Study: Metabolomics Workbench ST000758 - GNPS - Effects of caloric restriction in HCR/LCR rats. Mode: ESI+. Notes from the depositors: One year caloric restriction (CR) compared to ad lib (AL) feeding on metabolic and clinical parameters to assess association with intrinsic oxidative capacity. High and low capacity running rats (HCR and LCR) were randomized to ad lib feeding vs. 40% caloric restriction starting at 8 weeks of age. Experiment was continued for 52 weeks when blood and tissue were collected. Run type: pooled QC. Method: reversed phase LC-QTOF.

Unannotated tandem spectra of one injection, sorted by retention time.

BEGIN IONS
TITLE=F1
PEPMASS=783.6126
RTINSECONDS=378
184.0738 100
185.0766 39
781.0569 16
125.0000 6
497.3425 2
86.0979 2
496.3412 2
END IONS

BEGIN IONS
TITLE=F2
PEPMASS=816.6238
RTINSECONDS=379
758.5675 100
816.6190 23
184.0735 13
808.5771 2
798.6345 1
END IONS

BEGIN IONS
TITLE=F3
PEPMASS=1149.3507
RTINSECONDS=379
758.5682 100
782.5687 49
759.5724 18
1149.3391 10
184.0738 8
780.5470 7
781.5566 6
783.5688 5
760.5744 2
END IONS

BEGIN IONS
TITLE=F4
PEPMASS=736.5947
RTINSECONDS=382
369.3511 100
719.5566 39
383.3305 29
370.3584 24
701.5546 21
367.3372 20
579.5355 16
601.5198 15
683.5353 13
718.5458 10
351.2209 10
439.3065 10
184.0725 9
437.2843 8
END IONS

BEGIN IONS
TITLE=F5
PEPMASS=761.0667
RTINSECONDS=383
184.0738 100
185.0766 29
186.0776 15
758.5679 9
746.5681 8
125.0001 4
86.0978 2
END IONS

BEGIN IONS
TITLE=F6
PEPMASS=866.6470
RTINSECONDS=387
808.5834 100
866.6450 47
184.0742 13
848.6562 13
502.3270 2
END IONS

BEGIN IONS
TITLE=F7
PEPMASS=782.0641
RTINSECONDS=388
184.0732 100
759.5760 6
760.5763 6
758.5701 5
761.5744 4
722.4774 4
598.4855 4
780.5560 3
369.3525 2
125.0008 2
185.0759 2
780.0563 1
576.5055 1
762.5811 1
END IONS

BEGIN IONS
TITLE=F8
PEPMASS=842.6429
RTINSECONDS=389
784.5848 100
842.6346 31
184.0728 11
824.6435 2
783.4957 1
END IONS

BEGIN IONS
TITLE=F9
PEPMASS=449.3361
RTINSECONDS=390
449.3398 100
59.0629 79
431.4071 9
431.3968 6
407.3295 4
303.0628 3
301.0036 2
END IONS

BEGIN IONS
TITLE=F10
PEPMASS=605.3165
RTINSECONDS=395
605.3149 100
575.3058 33
369.3515 17
370.3560 9
117.0102 6
428.2573 2
347.1777 1
588.4846 1
147.1158 1
570.4554 1
427.2573 1
441.3068 1
403.2406 1
237.1082 1
END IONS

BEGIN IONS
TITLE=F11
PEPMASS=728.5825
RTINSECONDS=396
369.3488 100
367.3328 55
219.1738 54
616.3458 50
728.5790 43
383.3321 37
255.1339 36
693.5403 34
365.3181 34
199.0751 26
711.5499 23
672.3875 19
693.5624 16
311.2032 14
END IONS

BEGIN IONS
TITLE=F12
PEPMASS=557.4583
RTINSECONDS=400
369.3535 100
557.4623 60
367.3278 10
540.4338 9
539.5253 9
287.2663 9
370.3674 5
161.1376 2
147.1168 2
81.0707 1
END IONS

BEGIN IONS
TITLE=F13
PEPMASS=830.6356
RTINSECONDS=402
772.5840 100
184.0750 31
369.3538 10
813.5692 9
771.4804 8
647.4988 7
757.4896 7
795.6253 6
397.3842 6
777.6261 5
220.1774 5
219.1753 4
465.3489 4
760.5692 4
END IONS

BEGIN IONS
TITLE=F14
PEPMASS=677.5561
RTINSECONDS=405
383.3316 100
677.5518 35
579.5275 10
617.1849 5
659.5244 5
617.1594 3
367.3396 1
659.5629 1
369.3451 1
616.1710 1
END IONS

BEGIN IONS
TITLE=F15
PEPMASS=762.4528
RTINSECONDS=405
184.0737 100
185.0765 47
186.0782 21
760.1398 8
124.9997 4
369.3537 2
86.0978 2
END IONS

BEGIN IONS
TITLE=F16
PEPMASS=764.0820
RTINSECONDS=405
184.0732 100
185.0764 39
579.5338 29
186.0779 28
760.5808 6
187.0798 5
125.0007 4
761.1478 4
370.3591 4
761.5981 3
369.3499 3
761.5735 3
END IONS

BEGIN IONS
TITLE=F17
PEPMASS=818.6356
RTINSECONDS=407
760.5863 100
184.0735 14
786.5991 1
END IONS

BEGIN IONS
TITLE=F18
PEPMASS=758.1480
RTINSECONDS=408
184.0732 100
370.3550 42
369.3511 30
371.3610 8
704.5804 6
335.2238 4
705.5646 4
317.2117 2
336.2248 2
605.4724 2
604.4793 2
526.4362 2
125.0003 2
END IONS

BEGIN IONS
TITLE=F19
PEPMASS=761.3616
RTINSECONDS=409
184.0732 100
185.0762 32
759.1381 12
124.9998 4
86.0974 2
497.3435 2
END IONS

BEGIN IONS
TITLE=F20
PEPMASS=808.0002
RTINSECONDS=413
787.6040 100
786.6009 91
184.0741 37
788.6074 28
185.0763 4
END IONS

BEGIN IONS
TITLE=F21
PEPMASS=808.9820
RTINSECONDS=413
788.6063 100
787.6047 98
184.0736 78
789.6087 47
786.6018 43
749.5061 40
625.5172 31
185.0768 11
603.5302 6
790.6187 4
186.0768 4
146.9817 4
626.5278 3
790.5894 2
END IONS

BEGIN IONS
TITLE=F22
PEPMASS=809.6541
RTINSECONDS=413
809.6501 100
184.0739 38
786.6011 4
750.5131 4
626.5226 3
787.6037 1
791.6470 1
788.6136 1
789.6111 1
749.5057 1
625.5180 1
125.0003 1
790.6088 1
604.5359 1
END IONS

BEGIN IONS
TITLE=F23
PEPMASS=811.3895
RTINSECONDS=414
184.0739 100
185.0766 37
808.9996 21
125.0009 8
184.9625 4
525.3741 4
524.3710 3
86.0982 3
527.3326 2
END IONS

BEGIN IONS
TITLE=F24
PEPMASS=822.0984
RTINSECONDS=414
811.6042 100
810.5963 90
184.0745 60
788.6102 23
812.6083 21
787.5993 16
649.5181 14
773.5133 12
813.6088 12
650.5128 12
786.6068 10
774.5121 9
814.6137 9
815.6130 9
END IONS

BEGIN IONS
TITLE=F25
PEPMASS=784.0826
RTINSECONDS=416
184.0736 100
369.3543 25
749.5428 7
185.0762 7
761.6090 4
397.3804 3
765.6149 3
763.6063 3
766.6105 3
86.0971 3
189.1656 2
764.5937 2
124.9978 2
781.0712 2
END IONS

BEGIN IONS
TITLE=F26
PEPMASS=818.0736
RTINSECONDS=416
818.0765 100
506.3570 8
787.6046 7
502.3299 5
184.0730 4
526.3305 4
507.3665 3
675.9369 3
527.3358 2
503.3277 2
603.5348 1
810.5939 1
185.0752 1
675.4340 1
END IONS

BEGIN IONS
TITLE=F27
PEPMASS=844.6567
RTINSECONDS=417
786.6024 100
844.6555 21
184.0733 12
END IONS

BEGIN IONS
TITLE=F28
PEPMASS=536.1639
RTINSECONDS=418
536.1666 100
281.0507 75
503.1094 35
519.1451 25
415.0380 25
299.0604 14
341.0203 11
147.0658 9
326.9641 9
221.0847 5
149.0445 5
265.0204 4
223.0610 3
207.0323 2
END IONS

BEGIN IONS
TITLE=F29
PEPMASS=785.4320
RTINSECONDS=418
184.0730 100
369.3513 35
370.3540 33
750.5549 16
185.0766 12
768.5358 5
782.5581 5
384.3739 5
761.5765 4
760.5958 3
381.1955 3
END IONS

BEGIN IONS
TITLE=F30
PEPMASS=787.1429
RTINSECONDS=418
184.0733 100
185.0759 9
124.9999 6
784.0740 4
785.0716 4
86.0975 3
524.3701 2
END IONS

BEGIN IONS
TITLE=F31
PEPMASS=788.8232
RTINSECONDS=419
184.0735 100
185.0766 50
186.0778 23
786.0723 14
124.9999 5
86.0979 2
END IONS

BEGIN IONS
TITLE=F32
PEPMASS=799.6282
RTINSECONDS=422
799.6343 100
184.0726 14
370.3556 12
369.3514 9
185.0767 3
786.5991 3
704.5692 2
391.2808 2
392.2884 2
686.5570 2
788.6099 1
787.5987 1
764.5760 1
746.5657 1
END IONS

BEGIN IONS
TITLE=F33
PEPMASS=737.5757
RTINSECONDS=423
369.3516 100
737.5817 79
370.3551 59
719.5603 38
702.5573 21
684.5446 20
384.3376 13
720.5590 13
383.3338 10
333.2068 9
351.2179 9
368.3380 6
315.1955 6
701.5427 6
END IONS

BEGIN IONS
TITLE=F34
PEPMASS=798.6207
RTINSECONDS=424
184.0731 100
369.3512 81
391.2849 22
185.0758 15
685.5591 10
703.5665 9
397.3822 7
763.5825 6
335.2198 5
149.0240 4
317.2106 4
787.6033 4
603.4733 4
786.5956 3
END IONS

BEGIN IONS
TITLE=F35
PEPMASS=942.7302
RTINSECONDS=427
942.7301 100
534.5253 56
907.7004 44
552.5330 34
889.6913 28
627.4623 10
613.4844 8
264.2687 8
629.4794 7
925.7099 6
871.6818 4
597.4839 4
625.4438 3
807.6124 3
END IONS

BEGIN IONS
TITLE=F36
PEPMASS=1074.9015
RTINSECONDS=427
369.3525 100
575.5183 19
534.5265 16
527.4448 15
502.4259 14
370.3553 14
552.5333 11
513.4293 11
799.0898 10
574.5161 10
503.4307 8
684.4247 7
371.3605 6
576.5270 6
END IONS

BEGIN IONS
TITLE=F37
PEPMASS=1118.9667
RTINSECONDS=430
534.5220 100
552.5333 59
574.5154 57
1118.9622 48
567.4371 9
264.2689 8
516.5134 4
369.3496 3
920.8689 1
504.5155 1
535.5221 1
END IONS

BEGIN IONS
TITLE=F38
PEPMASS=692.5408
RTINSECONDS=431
573.4839 100
324.2179 71
675.5093 53
421.2835 47
323.1749 36
369.3540 34
306.2046 18
339.2829 9
273.2630 8
184.0699 7
264.2708 4
END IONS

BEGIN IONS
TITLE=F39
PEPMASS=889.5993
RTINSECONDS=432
799.5149 100
219.1741 55
686.3829 37
743.4555 18
362.1734 16
782.5164 13
184.0738 10
524.2676 9
812.6460 9
742.4413 8
564.3448 8
687.3911 8
525.2795 8
163.1130 8
END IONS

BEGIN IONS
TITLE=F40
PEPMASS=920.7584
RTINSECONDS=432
920.7546 100
867.7090 95
860.5657 64
885.7172 30
767.6214 28
849.6987 26
753.6006 23
611.4705 19
785.6255 15
534.5266 13
743.5872 10
629.4771 8
529.3876 8
467.3761 6
END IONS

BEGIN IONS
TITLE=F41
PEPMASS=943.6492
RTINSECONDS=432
535.5278 100
534.5256 84
553.5411 64
552.5381 60
890.7019 49
908.7150 43
524.2822 37
535.5494 34
219.1718 33
631.3282 31
687.3938 24
686.3745 18
592.2703 16
575.2652 15
END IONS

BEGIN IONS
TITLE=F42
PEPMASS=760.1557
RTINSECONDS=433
184.0736 100
185.0765 5
125.0023 4
369.3487 3
758.1406 2
86.0976 2
391.2032 2
END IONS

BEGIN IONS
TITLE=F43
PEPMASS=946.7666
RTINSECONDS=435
893.7213 100
946.7645 91
911.7228 29
793.6318 26
779.6188 23
875.7126 23
811.6376 18
611.4672 16
886.5834 8
629.4731 7
599.4993 7
769.5967 6
529.3915 6
615.4996 5
END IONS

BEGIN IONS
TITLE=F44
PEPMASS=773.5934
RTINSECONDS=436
184.0729 100
762.6000 62
370.3553 21
369.3526 13
185.0761 13
371.3589 10
725.5118 8
763.6038 6
579.5322 5
492.3421 5
601.5189 5
706.5800 4
765.6122 4
372.3626 4
END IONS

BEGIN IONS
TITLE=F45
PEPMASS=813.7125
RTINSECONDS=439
184.0736 100
185.0764 32
186.0774 11
795.6655 8
811.0609 5
124.9995 2
END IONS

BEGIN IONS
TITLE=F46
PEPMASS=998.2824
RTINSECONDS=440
998.2852 100
355.0671 20
371.1029 20
445.1163 11
429.0899 10
945.6965 7
963.2702 7
503.1084 7
341.0164 6
963.2335 6
980.6979 5
945.7580 3
223.0585 3
281.0512 2
END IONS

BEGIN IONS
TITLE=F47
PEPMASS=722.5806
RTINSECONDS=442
581.5415 100
580.5366 16
579.5340 12
367.3353 3
369.3529 1
370.3547 1
END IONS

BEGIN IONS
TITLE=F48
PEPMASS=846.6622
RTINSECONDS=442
788.6157 100
846.6567 62
184.0729 14
575.5042 3
829.2843 2
829.6258 1
369.3523 1
759.5579 1
759.5876 1
601.5187 1
811.5972 1
END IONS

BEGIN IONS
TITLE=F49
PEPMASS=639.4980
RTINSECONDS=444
639.4943 100
622.3146 14
370.3568 4
530.4640 4
510.1920 3
566.2547 2
369.3499 2
474.4021 1
283.2683 1
565.2398 1
622.3501 1
312.2988 1
161.0976 1
284.2682 1
END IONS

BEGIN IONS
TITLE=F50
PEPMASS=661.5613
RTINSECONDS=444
661.5535 100
383.3308 91
369.3531 21
293.2088 11
275.2053 5
644.5144 4
215.1764 3
369.3847 3
133.1030 3
243.2156 2
287.2805 2
601.4915 2
161.1332 2
135.1189 1
END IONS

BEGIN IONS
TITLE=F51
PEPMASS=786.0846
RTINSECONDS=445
184.0735 100
767.6425 4
124.9999 2
783.1431 2
END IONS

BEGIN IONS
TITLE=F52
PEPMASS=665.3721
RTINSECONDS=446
567.2662 100
665.3757 88
623.3271 79
215.1440 16
648.5475 12
511.1959 10
361.0954 9
311.2944 8
353.1915 7
370.3601 7
259.0706 6
335.1739 6
305.0305 6
417.1732 5
END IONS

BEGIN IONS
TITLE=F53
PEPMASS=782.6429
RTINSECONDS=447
764.6401 100
184.0735 69
397.3824 54
602.5881 43
747.5874 39
369.3527 33
264.2668 23
584.5754 14
765.5992 12
641.5708 10
383.3675 9
509.3552 8
729.5812 8
429.3713 7
END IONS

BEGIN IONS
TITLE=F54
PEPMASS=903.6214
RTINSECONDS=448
903.6270 100
850.6993 84
799.5111 60
219.1743 37
743.4481 12
564.3447 11
816.6359 10
362.1705 7
632.3337 7
581.3472 7
742.4457 6
868.7075 6
363.1814 5
524.2735 5
END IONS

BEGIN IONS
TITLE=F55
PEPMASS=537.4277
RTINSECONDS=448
369.3510 100
370.3562 65
281.2896 21
299.0616 13
282.0665 13
535.6881 12
229.1923 11
201.1737 7
519.5392 6
121.1032 5
477.1687 5
81.0710 4
243.2118 4
END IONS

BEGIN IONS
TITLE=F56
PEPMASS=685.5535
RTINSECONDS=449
383.3314 100
685.5570 59
369.3515 41
667.5520 4
161.1322 3
147.1155 3
367.3354 3
667.5312 3
317.2093 2
299.2027 2
201.1652 2
650.5280 2
243.2095 2
370.3549 2
END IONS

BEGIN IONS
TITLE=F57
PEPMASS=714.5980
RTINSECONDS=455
369.3499 100
714.5967 56
367.3355 17
661.5547 17
679.5564 16
370.3567 12
371.3591 9
697.5721 7
385.3441 5
311.2203 4
293.2093 3
161.1324 3
696.5885 3
275.2004 2
END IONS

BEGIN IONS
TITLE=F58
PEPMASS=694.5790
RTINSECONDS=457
579.5342 100
575.5034 17
421.2964 9
369.3533 7
397.2949 6
677.5483 3
407.2575 2
383.3300 1
549.4958 1
253.2514 1
659.5424 1
663.4687 1
END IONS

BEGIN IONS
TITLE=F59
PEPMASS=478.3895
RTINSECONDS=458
88.1127 100
478.3933 62
461.2657 11
461.3127 3
END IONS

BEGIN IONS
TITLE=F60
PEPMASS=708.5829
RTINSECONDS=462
708.5730 100
575.5006 39
435.3116 21
411.3135 15
369.3552 10
663.4540 8
607.3886 6
437.3297 4
551.3303 3
495.2509 3
667.2377 3
549.4866 2
567.5487 2
263.2357 2
END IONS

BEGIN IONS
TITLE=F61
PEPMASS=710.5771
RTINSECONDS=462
369.3515 100
710.5767 63
675.5368 11
307.1888 11
693.5434 8
549.4863 7
437.3291 6
325.2020 6
465.3584 5
287.2771 4
289.1774 4
271.1694 3
175.1463 3
229.1942 2
END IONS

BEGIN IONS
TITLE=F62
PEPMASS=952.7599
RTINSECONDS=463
899.7090 100
952.7469 65
917.7214 15
573.4845 8
575.4927 5
184.0733 4
619.4672 4
599.5052 4
569.4304 4
813.6863 3
643.4631 3
313.2693 3
637.4801 2
601.5115 2
END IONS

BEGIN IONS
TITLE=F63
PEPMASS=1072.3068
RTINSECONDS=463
1072.3008 100
355.0724 15
371.1000 15
664.4535 10
445.1194 9
429.0866 9
1037.2512 8
503.1076 5
281.0531 4
665.4588 4
663.4455 3
1037.2927 2
815.2290 2
341.0208 2
END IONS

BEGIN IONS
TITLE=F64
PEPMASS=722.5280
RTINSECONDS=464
369.3518 100
687.5682 42
669.5587 40
370.3561 12
367.3352 11
575.5037 7
301.2151 7
371.3593 7
319.2250 4
449.3269 4
243.2095 3
425.3225 3
161.1312 3
147.1168 3
END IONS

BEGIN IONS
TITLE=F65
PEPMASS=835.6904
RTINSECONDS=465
776.5901 100
652.5985 56
832.9952 3
END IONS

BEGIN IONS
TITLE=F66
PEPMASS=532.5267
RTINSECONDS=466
532.5282 100
515.4120 89
151.0966 53
329.2164 33
143.0164 29
333.2986 10
89.0616 6
413.2947 5
347.3142 4
115.0208 4
89.0059 3
319.2848 3
133.0851 3
347.2238 3
END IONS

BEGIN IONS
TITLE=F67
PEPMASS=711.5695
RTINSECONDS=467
711.5782 100
369.3509 69
370.3550 62
694.5524 16
676.5477 10
307.1933 8
325.2032 8
693.5527 6
308.1942 5
550.4950 5
438.3258 4
343.2265 4
549.4820 3
326.2029 3
END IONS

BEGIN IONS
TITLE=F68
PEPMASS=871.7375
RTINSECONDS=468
813.6860 100
184.0730 15
811.6547 4
854.7246 2
853.6363 1
854.6573 1
578.5231 1
752.5646 1
END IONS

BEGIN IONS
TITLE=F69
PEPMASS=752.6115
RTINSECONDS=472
369.3528 100
383.3657 17
717.5455 7
349.2000 4
161.1326 4
717.5858 3
331.1888 3
699.5541 3
735.5664 3
147.1180 3
370.3550 3
257.2289 2
367.3345 2
317.2104 2
END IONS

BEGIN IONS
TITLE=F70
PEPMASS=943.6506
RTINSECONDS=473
219.1748 100
799.5156 40
564.3364 21
908.7042 13
576.5081 13
688.3941 12
632.3350 11
826.5459 11
362.1698 10
743.4460 8
217.1584 8
926.7206 8
890.7161 8
812.5234 8
END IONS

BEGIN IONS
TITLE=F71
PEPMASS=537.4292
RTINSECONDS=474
369.3518 100
281.0530 18
463.4919 13
282.0569 13
264.2650 11
147.1130 7
239.2347 6
151.0721 5
123.1207 5
520.1466 5
520.4975 5
477.2953 4
258.2786 4
247.2440 4
END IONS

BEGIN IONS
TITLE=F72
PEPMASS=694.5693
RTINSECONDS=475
579.5333 100
694.5649 49
369.3526 14
659.5424 6
370.3552 5
676.5628 3
367.3376 3
291.1971 3
677.5545 2
677.5059 2
407.2561 1
253.2548 1
END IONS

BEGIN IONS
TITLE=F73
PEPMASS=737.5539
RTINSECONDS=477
370.3551 100
369.3507 88
369.2086 41
702.5551 28
351.2101 22
720.5637 21
333.2041 10
352.2176 7
464.3432 6
684.5418 6
334.2106 5
463.3429 4
727.5524 4
161.1331 4
END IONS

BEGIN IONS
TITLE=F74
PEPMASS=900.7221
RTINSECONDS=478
900.7119 100
883.6987 48
865.6917 24
589.4767 14
813.6802 11
847.6794 8
627.4577 8
842.6488 7
184.0732 6
585.4486 6
549.4850 6
813.7125 5
609.4549 5
549.5048 3
END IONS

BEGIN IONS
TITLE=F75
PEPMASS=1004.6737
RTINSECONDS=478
1004.6752 100
951.7406 92
550.3265 72
986.6589 25
969.7455 21
768.5046 19
494.2607 18
577.5173 14
369.3481 10
987.7365 9
951.6945 9
669.4873 7
671.5085 6
613.5663 5
END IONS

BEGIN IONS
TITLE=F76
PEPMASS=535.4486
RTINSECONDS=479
535.4508 100
462.4110 23
518.4751 13
369.3539 10
264.2702 7
475.2964 7
517.5227 5
247.1695 4
518.4173 3
150.0609 2
END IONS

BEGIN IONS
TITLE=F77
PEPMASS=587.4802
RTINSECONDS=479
552.5018 100
587.4817 49
369.3522 47
313.2721 12
314.2777 10
367.3353 4
570.5157 4
243.2109 2
551.5085 2
147.1159 2
175.1467 2
299.2056 2
219.1359 2
552.4570 1
END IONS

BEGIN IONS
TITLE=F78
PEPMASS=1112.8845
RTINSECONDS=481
369.3507 100
722.6036 69
669.5577 31
687.5679 28
1112.8721 18
301.2146 7
319.2271 5
537.4288 4
587.4862 3
525.4273 3
367.3370 3
370.3535 2
535.4480 2
1095.6123 1
END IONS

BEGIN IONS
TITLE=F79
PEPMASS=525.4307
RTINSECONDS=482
369.3466 100
508.5132 65
369.3658 32
147.1157 13
257.0384 10
184.0860 9
185.0755 3
161.1266 3
END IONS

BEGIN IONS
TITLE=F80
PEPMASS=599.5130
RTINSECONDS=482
599.5168 100
59.0630 28
231.0992 20
END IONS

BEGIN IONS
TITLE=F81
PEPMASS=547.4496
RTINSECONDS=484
151.0961 100
369.3474 65
369.3646 42
152.0982 42
151.1059 42
530.5408 34
271.1789 32
259.1677 24
179.1032 20
369.3729 19
152.1108 18
231.2128 15
119.0881 11
END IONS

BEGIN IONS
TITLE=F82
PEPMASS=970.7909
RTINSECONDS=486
917.7246 100
577.5140 90
935.7321 71
575.5040 42
601.5180 35
899.7127 27
679.4888 20
603.5352 20
807.6440 18
653.4753 17
953.7418 16
655.4941 13
661.4788 12
635.4661 10
END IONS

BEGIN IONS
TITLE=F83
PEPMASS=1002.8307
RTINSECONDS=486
949.7286 100
577.5192 76
967.7413 52
391.2856 48
625.5175 20
612.5574 16
623.5048 12
339.2937 10
931.7332 7
603.5496 7
369.3484 7
679.4951 7
603.5237 6
935.7364 6
END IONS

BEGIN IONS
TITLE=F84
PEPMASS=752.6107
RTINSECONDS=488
369.3513 100
577.5168 60
479.3363 27
383.3661 26
453.3261 19
717.5797 17
699.5681 7
685.5538 6
370.3556 6
717.5179 5
317.2103 5
367.3377 4
437.3238 4
349.1989 4
END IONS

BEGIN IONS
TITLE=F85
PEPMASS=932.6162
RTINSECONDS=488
879.7411 100
219.1737 29
932.6093 22
897.7354 20
820.4871 14
876.5579 13
255.1371 13
311.1989 10
199.0755 6
915.7321 6
897.7795 5
797.6423 5
595.4687 5
617.5131 4
END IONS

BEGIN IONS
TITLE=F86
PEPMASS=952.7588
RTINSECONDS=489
952.7500 100
899.7089 41
575.5028 41
917.7229 28
601.5172 11
661.4837 8
637.4844 4
615.4976 3
635.4659 3
599.5047 2
307.2049 2
643.4722 2
819.6472 2
859.6708 2
END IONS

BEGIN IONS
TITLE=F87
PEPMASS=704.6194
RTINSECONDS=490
369.3517 100
370.3545 30
687.5643 12
335.2233 9
686.5541 7
317.2105 6
669.5578 4
336.2249 4
318.2112 4
367.3346 3
161.1338 3
535.4578 3
147.1160 3
243.2103 3
END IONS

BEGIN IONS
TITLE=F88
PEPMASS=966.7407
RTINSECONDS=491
966.7299 100
575.5051 11
931.7090 10
949.7048 9
913.7211 7
601.5186 3
693.4755 3
675.4581 2
669.4748 2
651.4507 2
573.4967 1
599.5050 1
963.6580 1
577.5079 1
END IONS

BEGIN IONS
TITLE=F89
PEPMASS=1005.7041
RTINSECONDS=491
1005.7178 100
932.6184 12
952.7502 11
876.5560 10
311.2019 9
219.1734 6
255.1383 5
820.4920 5
988.7618 4
970.7470 3
988.6807 2
367.2688 2
727.5432 2
838.6776 1
END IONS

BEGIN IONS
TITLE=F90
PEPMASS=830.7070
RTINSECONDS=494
830.6982 100
668.6508 55
650.6437 25
184.0730 11
632.6259 5
815.7093 4
778.6120 3
300.2851 3
812.7100 3
795.6642 3
813.6357 2
815.6771 2
282.2868 2
822.7134 2
END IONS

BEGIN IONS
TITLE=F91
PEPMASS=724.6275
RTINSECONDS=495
369.3517 100
370.3564 31
671.5659 28
371.3606 24
689.5777 21
689.5997 9
301.2161 8
368.3423 8
591.5297 5
589.5096 5
367.3318 5
303.2338 4
707.5804 4
189.1618 3
END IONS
